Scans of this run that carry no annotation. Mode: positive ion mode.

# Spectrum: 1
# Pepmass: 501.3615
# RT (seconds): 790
MZ	int
483.342	100
484.339	42
499.371	12
157.100	9
153.064	8
112.062	8
439.343	7
376.324	7
217.041	7
98.137	7

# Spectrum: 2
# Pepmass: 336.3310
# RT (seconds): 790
MZ	int
336.327	100
98.059	13
154.123	9
140.106	8
280.258	8
281.263	7
123.117	5
147.118	4
126.091	4
212.235	4
182.155	4
109.063	4
141.111	3
252.236	3

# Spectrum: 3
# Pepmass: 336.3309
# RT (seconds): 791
MZ	int
336.326	100
280.261	11
154.123	7
98.061	6
182.153	5
263.234	4
109.101	4
140.103	3
168.141	3
212.239	3
107.088	2
123.080	2
95.043	2
196.172	2

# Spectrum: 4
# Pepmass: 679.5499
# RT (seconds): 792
MZ	int
538.518	100
539.520	50
312.292	17
405.350	15
203.179	13
306.281	10
520.500	9
264.262	8
677.601	8
540.523	8
107.084	7
385.356	7
294.277	7
109.098	7

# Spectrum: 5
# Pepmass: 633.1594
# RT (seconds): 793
MZ	int
357.071	100
287.005	40
356.075	40
285.011	37
286.006	37
301.062	35
226.041	34
299.060	31
303.025	30
225.055	30
300.060	29
361.025	27
223.061	25
631.457	25

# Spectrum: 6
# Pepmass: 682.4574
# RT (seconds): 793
MZ	int
203.179	100
189.163	97
405.352	89
527.386	65
538.521	60
201.164	58
539.519	54
109.100	49
138.053	44
215.179	44
187.147	36
217.196	33
528.390	29
213.162	29

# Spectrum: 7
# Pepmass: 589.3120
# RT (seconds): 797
MZ	int
301.156	100
302.156	24
299.138	20
288.147	10
558.020	5
289.156	4
95.080	3
300.140	3
161.127	3
586.061	3
399.294	2
413.970	2
181.097	2
330.305	2

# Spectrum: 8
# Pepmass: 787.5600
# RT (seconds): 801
MZ	int
184.073	100
787.550	19
185.077	7
413.270	4
617.485	3
193.127	3
469.336	2
358.282	2
186.081	2
117.093	2
298.114	2
414.280	2
785.580	2
525.498	2

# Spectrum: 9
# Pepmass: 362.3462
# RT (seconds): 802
MZ	int
362.342	100
123.080	24
179.140	14
121.101	12
93.070	10
95.083	9
154.121	6
166.120	6
105.071	6
123.104	6
123.118	6
149.097	5

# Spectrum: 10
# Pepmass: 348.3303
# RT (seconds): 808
MZ	int
348.326	100
112.078	13
138.087	12
222.192	5
306.281	5

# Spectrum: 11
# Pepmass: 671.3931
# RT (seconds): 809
MZ	int
306.278	100
184.074	32
307.283	19
639.366	12
277.182	10
640.356	10
195.001	8
641.353	5
334.084	5
336.079	5
176.033	5
669.445	4
137.060	4
110.096	4

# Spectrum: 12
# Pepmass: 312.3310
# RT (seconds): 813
MZ	int
102.090	100
97.064	37
88.075	34
214.216	34
130.124	25
270.272	24
205.011	24
228.234	24

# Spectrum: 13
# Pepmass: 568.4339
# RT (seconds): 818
MZ	int
145.100	100
185.133	70
157.102	56
197.132	52
159.115	45
119.083	40
171.117	34
131.084	34
173.133	33
211.149	31
183.114	31
195.115	30
143.085	29
200.158	29

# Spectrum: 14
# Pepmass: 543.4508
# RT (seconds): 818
MZ	int
165.090	100
418.367	12
358.346	11
256.264	10
166.092	10
137.093	7
246.125	7
419.364	6
312.297	5
311.302	5
102.093	5
253.105	5

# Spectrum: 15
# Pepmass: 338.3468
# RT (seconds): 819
MZ	int
282.276	100
283.283	13
100.075	13
128.107	13
135.115	12
95.085	11
97.100	11
121.098	8
107.083	8
184.077	8
93.067	7
170.186	6
303.304	6
109.101	6

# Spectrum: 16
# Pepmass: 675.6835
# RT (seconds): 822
MZ	int
184.072	100
338.342	79
321.316	31
339.344	19
303.302	15
254.248	11
322.309	8
340.346	7
121.102	6
184.033	6
109.099	6
128.105	6
111.080	6
184.172	6

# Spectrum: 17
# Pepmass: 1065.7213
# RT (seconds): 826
MZ	int
264.270	100
204.087	97
520.510	63
521.512	24
138.053	21
186.074	21
502.500	18
205.087	12
682.552	9
282.277	9
503.506	8
247.244	8
168.061	7
252.271	7

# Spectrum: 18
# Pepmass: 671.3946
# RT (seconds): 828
MZ	int
308.295	100
309.299	17
286.027	16
318.053	13
364.091	8
288.023	7
346.085	6
348.083	5
320.051	4
287.030	3
366.092	3
407.137	2
365.095	2
319.055	2

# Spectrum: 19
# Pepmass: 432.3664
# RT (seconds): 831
MZ	int
191.106	100
164.082	28
151.074	20
189.088	14
135.077	13
192.109	11
152.081	9
165.093	6
173.096	5
203.104	4
205.121	4
121.101	4
177.090	4
163.112	4

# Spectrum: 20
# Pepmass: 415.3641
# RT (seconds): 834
MZ	int
151.075	100
191.105	38
177.088	27
205.124	11
178.092	9
119.085	7
135.077	7
176.089	7
192.111	7
159.079	6
205.094	6
152.085	5
206.125	5
163.113	5

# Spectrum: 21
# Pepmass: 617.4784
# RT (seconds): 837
MZ	int
617.477	100
540.000	86
477.985	71
339.246	59
393.972	42
558.012	37
413.978	31
335.219	30
415.966	27
457.982	22
455.981	21
475.992	19
411.983	17
351.959	16

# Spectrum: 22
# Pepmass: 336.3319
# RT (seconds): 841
MZ	int
107.080	100
121.103	87
95.083	71
97.101	68
81.069	61
191.175	52
181.157	50
142.126	48
163.153	47
77.036	46
153.132	44
218.864	43
86.050	43
125.098	42

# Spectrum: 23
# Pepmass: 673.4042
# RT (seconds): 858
MZ	int
308.294	100
309.298	25
184.072	15
641.369	14
334.083	10
643.364	6
355.258	6
316.075	5
494.489	5
642.373	5
495.501	5
290.040	4
336.086	4
142.116	4

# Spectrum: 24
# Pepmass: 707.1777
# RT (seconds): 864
MZ	int
707.169	100
134.980	25
597.484	17
575.502	14
184.071	9
109.104	9
135.119	8
262.261	8
371.096	8
705.495	7
225.064	7
534.524	7
133.086	7
149.136	6

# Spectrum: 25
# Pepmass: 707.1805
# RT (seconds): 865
MZ	int
575.499	100
357.067	97
597.490	90
300.066	79
355.068	78
134.983	71
299.060	69
301.062	55
361.027	53
359.026	43
286.008	42
223.063	42
360.030	41
225.061	40

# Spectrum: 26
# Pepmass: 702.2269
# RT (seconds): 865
MZ	int
355.069	100
299.062	76
359.026	72
184.073	70
223.063	55
356.070	33
285.010	33
371.100	31
225.043	27
300.060	23
357.072	21
360.025	20
301.060	16
303.020	15

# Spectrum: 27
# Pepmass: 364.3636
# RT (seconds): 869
MZ	int
364.358	100
308.297	17
154.123	10
112.075	8
98.060	8
140.104	6
83.049	4
167.128	4
126.088	4
163.112	4

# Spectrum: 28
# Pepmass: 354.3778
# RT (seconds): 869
MZ	int
284.296	100
285.295	18
113.057	16
102.088	9
106.074	6
83.087	6
205.085	6
116.106	6

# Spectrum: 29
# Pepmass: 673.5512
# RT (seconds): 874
MZ	int
355.263	100
309.257	58
337.253	35
356.268	28
245.153	21
338.253	12
227.144	10
310.262	10
145.101	9
215.178	7
357.280	7
319.243	7
163.149	6
373.271	6

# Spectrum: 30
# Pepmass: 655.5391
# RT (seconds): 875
MZ	int
375.251	100
401.264	80
309.257	60
355.262	57
337.246	33
245.154	29
215.180	20
133.101	18
357.280	17
150.136	16
338.258	16
356.259	15
199.148	15
105.071	14

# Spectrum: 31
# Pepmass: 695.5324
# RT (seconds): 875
MZ	int
695.523	100
395.259	4
323.255	2
553.535	2
552.539	2
337.231	1
693.511	1
395.185	1
396.256	1
523.530	1

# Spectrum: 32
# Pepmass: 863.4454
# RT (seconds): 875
MZ	int
695.521	100
696.522	43
697.533	11
522.516	10
540.533	9
541.541	5
520.501	3
542.557	3
284.303	3
179.051	3

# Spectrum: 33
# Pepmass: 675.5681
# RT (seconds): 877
MZ	int
355.263	100
309.257	62
337.252	46
357.278	32
356.267	29
145.100	23
215.178	21
245.155	20
310.263	18
227.145	18
163.146	14
338.257	11
161.133	10
358.281	10

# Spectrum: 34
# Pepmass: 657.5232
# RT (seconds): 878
MZ	int
401.267	100
375.250	54
402.268	30
376.249	13
355.265	10
655.494	10
357.266	9
403.276	7
125.024	7
163.152	6
133.089	6
401.137	5
141.128	5
377.264	5

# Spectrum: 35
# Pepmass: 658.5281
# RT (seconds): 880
MZ	int
401.266	100
402.266	24
375.249	20
403.275	7
125.098	5
299.246	4
189.161	4
125.129	4
556.480	3
151.079	3
358.286	3
197.059	2

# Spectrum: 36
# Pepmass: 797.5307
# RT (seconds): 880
MZ	int
519.293	100
184.072	44
538.522	38
238.251	34
657.512	22
401.271	21
342.284	17
520.294	17
185.038	13
521.300	12
498.304	12
151.078	11
243.086	11
191.105	11

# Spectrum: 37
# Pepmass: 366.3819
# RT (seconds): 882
MZ	int
284.293	100
285.303	11
366.378	11
284.255	6

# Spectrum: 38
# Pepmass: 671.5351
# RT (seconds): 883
MZ	int
355.264	100
310.307	41
309.255	40
299.259	23
654.540	21
356.269	20
337.252	20
310.256	13
215.182	13
280.260	12
212.126	11
263.238	11
253.249	10
308.257	9

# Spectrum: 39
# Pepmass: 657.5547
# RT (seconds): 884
MZ	int
357.279	100
401.265	37
358.283	23
265.254	10
261.183	10
215.179	10
201.164	9
247.166	7
402.272	7
149.131	6
161.132	6
163.147	6
243.209	6
175.148	5

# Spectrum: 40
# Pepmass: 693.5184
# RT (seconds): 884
MZ	int
321.242	100
282.270	50
313.280	50
395.254	50
552.528	41
435.285	25
190.900	23
283.284	23
266.283	22
679.517	22
145.101	20
269.239	20
518.489	20
413.339	20

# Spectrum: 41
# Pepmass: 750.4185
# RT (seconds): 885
MZ	int
709.378	100
711.384	45
710.374	36
712.388	14
709.300	10
748.441	7
357.277	5
528.304	4
623.383	4
715.498	4
177.111	4
653.321	3
340.274	3
709.246	3

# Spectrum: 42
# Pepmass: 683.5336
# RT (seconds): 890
MZ	int
401.266	100
683.526	83
402.270	26
403.283	17
355.259	5
125.020	5
575.500	5
341.246	4
404.285	3
195.000	3
510.486	3
681.404	3
309.257	2
137.133	2

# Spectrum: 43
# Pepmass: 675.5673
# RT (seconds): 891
MZ	int
357.280	100
358.282	30
247.168	12
215.179	11
275.202	10
195.137	8
261.185	8
221.154	8
184.074	6
211.147	6
247.244	5
149.131	5
357.237	5
207.140	5

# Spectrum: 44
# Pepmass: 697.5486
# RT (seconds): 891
MZ	int
695.520	100
321.239	94
323.254	94
397.271	94
264.268	30
414.303	24
398.273	22
416.312	20
695.467	20
184.075	16
177.119	15
211.150	14
95.048	12
337.165	12

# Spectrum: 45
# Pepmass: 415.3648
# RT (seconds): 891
MZ	int
151.075	100
191.107	46
177.088	43
205.125	19
159.118	15
119.084	14
135.080	13
149.099	12
123.082	9
159.075	8
187.117	7
206.128	6
124.081	6
163.075	6

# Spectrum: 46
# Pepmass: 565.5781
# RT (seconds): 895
MZ	int
310.310	100
282.282	89
283.285	21
311.312	19
327.339	19
299.306	13
300.318	12
281.296	11
309.314	11
264.271	9
284.300	6
310.258	6
252.266	6
565.579	5

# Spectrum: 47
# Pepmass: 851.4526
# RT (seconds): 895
MZ	int
683.523	100
401.267	45
684.527	43
685.544	13
125.022	8
402.265	8
175.140	4
402.234	3
581.487	3
471.291	3

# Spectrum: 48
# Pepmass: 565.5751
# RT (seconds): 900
MZ	int
310.310	100
282.279	99
283.282	19
311.311	19
309.326	17
281.295	17
327.339	12
299.305	12
312.313	4
328.338	4
284.287	4
300.306	3
312.342	1
329.349	1

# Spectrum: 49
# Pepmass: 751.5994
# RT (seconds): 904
MZ	int
709.378	100
357.279	63
711.379	58
710.383	49
712.382	17
358.283	11
243.208	7
163.144	6
357.227	6
709.293	5
359.293	4
215.181	4
181.119	4
149.126	4

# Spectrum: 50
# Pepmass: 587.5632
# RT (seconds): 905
MZ	int
558.018	100
586.048	29
475.997	24
373.964	21
121.115	19
165.092	19
213.145	19
179.068	18
205.156	18
559.007	18
95.047	16
330.944	15
455.976	15
571.473	15

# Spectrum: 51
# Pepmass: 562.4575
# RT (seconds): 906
MZ	int
282.279	100
310.311	98
281.294	14
334.239	13
299.311	11
327.335	11
309.325	11
352.250	7
124.006	7
321.227	6
311.314	5
338.238	4
283.284	4
335.244	4

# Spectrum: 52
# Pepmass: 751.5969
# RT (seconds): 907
MZ	int
357.278	100
709.381	62
710.383	31
358.282	31
711.380	27
712.387	15
339.267	11
221.154	6
195.137	6
359.287	6
175.149	5
247.167	5
161.133	4
215.183	4

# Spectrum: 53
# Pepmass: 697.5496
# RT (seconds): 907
MZ	int
414.297	100
323.255	76
339.270	61
415.302	51
340.267	39
201.165	36
229.155	33
324.267	32
695.520	23
321.252	22
217.186	19
215.176	18
243.175	18
397.261	18

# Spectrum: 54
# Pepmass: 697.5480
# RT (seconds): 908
MZ	int
697.538	100
323.256	15
414.298	6
397.265	4
321.257	3
415.304	2
229.162	2
336.376	2
95.083	2
575.519	2
135.116	2
339.270	2
359.284	2
183.040	2

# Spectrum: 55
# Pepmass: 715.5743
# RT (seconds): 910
MZ	int
357.278	100
359.293	76
195.138	30
360.299	22
149.133	22
341.283	19
358.284	19
249.185	18
247.167	15
189.160	13
221.155	13
177.165	13
263.201	12
121.098	11

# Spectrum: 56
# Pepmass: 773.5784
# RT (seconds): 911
MZ	int
773.569	100
415.283	12
416.285	6
358.281	4
360.303	2
357.274	2
606.413	2
433.294	2
359.281	2
417.287	1
195.133	1
209.091	1
375.245	1
437.200	1

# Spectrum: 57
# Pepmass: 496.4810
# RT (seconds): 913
MZ	int
236.237	100
237.240	23
254.249	14
224.234	14
225.242	5
255.248	4
155.009	4
242.255	4
478.462	4
172.009	4
238.245	3
82.063	3

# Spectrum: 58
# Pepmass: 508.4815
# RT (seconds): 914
MZ	int
236.237	100
224.236	29
237.242	27
254.250	16
225.238	7
265.177	5

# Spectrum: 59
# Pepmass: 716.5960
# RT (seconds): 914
MZ	int
416.315	100
341.284	51
417.320	36
323.272	35
342.286	11
163.149	8
135.116	7
548.459	7
177.130	6
241.195	6
240.155	6
158.082	6
357.286	6
252.156	6

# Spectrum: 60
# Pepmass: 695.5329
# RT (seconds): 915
MZ	int
321.241	100
322.241	18
190.898	5
264.268	4
323.248	3
119.086	3
552.528	2
693.553	2
398.290	2
473.802	2
134.982	2
115.079	2
280.271	2
291.221	2

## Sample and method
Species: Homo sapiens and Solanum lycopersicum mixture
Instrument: maXis
Material: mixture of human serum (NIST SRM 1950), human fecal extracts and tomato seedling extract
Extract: 70/30 methanol/water, SPE Oasis HLB
Serum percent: 25
Project: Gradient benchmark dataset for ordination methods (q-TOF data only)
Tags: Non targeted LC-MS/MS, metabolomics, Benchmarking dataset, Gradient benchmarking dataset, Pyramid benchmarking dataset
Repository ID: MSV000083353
